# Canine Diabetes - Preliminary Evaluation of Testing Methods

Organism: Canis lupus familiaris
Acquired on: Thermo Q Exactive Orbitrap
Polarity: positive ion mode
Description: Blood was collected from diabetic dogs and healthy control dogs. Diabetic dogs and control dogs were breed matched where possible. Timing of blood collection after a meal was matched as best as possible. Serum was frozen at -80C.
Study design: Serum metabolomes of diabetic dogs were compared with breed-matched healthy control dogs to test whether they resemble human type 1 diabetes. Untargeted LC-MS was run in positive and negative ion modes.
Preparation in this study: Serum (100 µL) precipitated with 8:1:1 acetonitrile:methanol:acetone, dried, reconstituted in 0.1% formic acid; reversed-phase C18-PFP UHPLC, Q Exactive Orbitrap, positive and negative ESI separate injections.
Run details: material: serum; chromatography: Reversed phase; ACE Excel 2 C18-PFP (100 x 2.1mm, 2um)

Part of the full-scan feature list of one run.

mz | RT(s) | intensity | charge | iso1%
111.0391 | 200 | 1.7e5 | - | -
83.0603 | 200 | 1.0e6 | - | -
147.0437 | 200 | 7.3e5 | 1 | 12
142.0954 | 200 | 3.6e5 | - | -
210.0829 | 200 | 3.3e5 | - | -
171.0746 | 200 | 6.8e5 | - | -
363.1538 | 200 | 4.8e5 | - | -
79.5195 | 200 | 1.7e5 | - | -
282.0046 | 200 | 1.7e5 | - | -
107.0486 | 200 | 3.9e5 | 1 | 11
385.1355 | 200 | 1.8e5 | 1 | 26
220.0365 | 201 | 4.1e5 | 1 | 13
166.0576 | 201 | 1.3e6 | - | -
119.0489 | 201 | 7.0e5 | 1 | 10
266.0327 | 201 | 7.1e5 | - | -
226.0451 | 201 | 1.7e5 | - | -
106.9919 | 202 | 2.3e5 | - | -
168.0628 | 203 | 2.4e5 | - | -
146.1174 | 204 | 2.3e5 | - | -
146.0809 | 205 | 3.0e5 | - | -
187.0395 | 206 | 2.5e5 | - | -
229.1177 | 211 | 3.1e5 | 1 | 11
148.0965 | 211 | 2.3e5 | - | -
282.1190 | 216 | 4.2e5 | 1 | 12
147.0472 | 223 | 1.2e6 | 1 | 7
164.0736 | 223 | 8.3e5 | 1 | 7
144.0653 | 226 | 4.3e5 | - | -
192.1591 | 226 | 4.9e5 | - | -
221.0916 | 227 | 6.1e5 | 1 | 12
204.1338 | 236 | 3.7e5 | 1 | 9
159.0760 | 236 | 1.9e5 | - | -
176.0737 | 239 | 2.8e5 | 1 | 9
148.0965 | 241 | 4.2e5 | - | -
141.0518 | 241 | 3.0e5 | - | -
242.1129 | 247 | 3.0e5 | 1 | 13
126.0661 | 247 | 5.5e5 | 1 | 5
184.0965 | 250 | 1.8e5 | - | -
172.0965 | 251 | 2.5e5 | - | -
264.9683 | 252 | 4.7e5 | 1 | 8
287.9842 | 253 | 3.3e5 | 1 | 10
269.9735 | 253 | 1.9e5 | - | -
326.9724 | 253 | 1.7e5 | - | -
173.0782 | 253 | 7.4e5 | 1 | 8
234.9642 | 253 | 1.7e5 | - | -
151.0963 | 254 | 3.4e5 | 1 | 6
121.0719 | 257 | 1.9e5 | - | -
203.1385 | 262 | 2.9e5 | 1 | 10
97.0076 | 266 | 1.7e5 | - | -
129.0542 | 273 | 1.7e5 | - | -
125.0024 | 274 | 2.5e5 | - | -
134.9866 | 278 | 2.4e5 | - | -
115.0390 | 279 | 4.1e5 | 1 | 6
152.9971 | 279 | 2.3e5 | - | -
173.0430 | 280 | 1.9e5 | - | -
151.0612 | 280 | 2.4e5 | - | -
166.9860 | 281 | 3.4e5 | - | -
129.0544 | 282 | 2.0e5 | - | -
226.1044 | 282 | 2.5e5 | 1 | 10
139.9820 | 285 | 9.2e5 | - | -
116.9661 | 289 | 6.8e5 | - | -
153.0655 | 292 | 2.0e5 | - | -
129.0541 | 294 | 1.7e5 | - | -
105.0032 | 294 | 2.8e5 | 1 | 15
101.0789 | 297 | 2.2e5 | - | -
145.1332 | 298 | 1.7e5 | - | -
140.0817 | 300 | 1.7e5 | - | -
144.9609 | 301 | 1.8e5 | - | -
179.0810 | 305 | 1.9e5 | - | -
185.0916 | 307 | 2.2e5 | 1 | 9
189.1227 | 312 | 2.2e5 | - | -
130.9651 | 314 | 9.4e5 | - | -
83.0216 | 315 | 4.4e5 | - | -
164.9478 | 315 | 2.3e5 | - | -
192.1590 | 317 | 2.1e5 | - | -
136.9530 | 317 | 9.9e5 | - | -
99.0032 | 320 | 3.4e5 | - | -
126.9980 | 320 | 4.2e5 | - | -
129.0540 | 321 | 1.7e5 | - | -
152.0704 | 336 | 4.3e5 | 1 | 9
128.0191 | 337 | 4.8e5 | - | -
140.0679 | 340 | 8.9e5 | - | -
199.1072 | 343 | 3.1e5 | 1 | 10
226.1543 | 343 | 1.7e5 | - | -
122.0191 | 345 | 5.4e5 | - | -
148.0182 | 350 | 1.8e5 | - | -
222.0788 | 350 | 1.8e5 | - | -
150.0139 | 350 | 5.8e5 | 1 | 5
247.1282 | 351 | 2.7e5 | 1 | 13
137.0456 | 351 | 1.7e5 | - | -
130.0078 | 353 | 3.0e5 | - | -
157.1697 | 353 | 6.9e5 | 1 | 10
140.1431 | 353 | 3.3e5 | 1 | 9
128.6408 | 353 | 1.9e5 | - | -
431.3866 | 353 | 8.4e5 | 1 | 29
256.2741 | 353 | 1.8e5 | - | -
180.9893 | 354 | 2.0e5 | - | -
171.1124 | 355 | 3.3e5 | 1 | 8
129.0440 | 357 | 3.0e5 | - | -
146.1503 | 357 | 6.8e5 | 3 | 27
189.1229 | 357 | 3.9e5 | 1 | 10
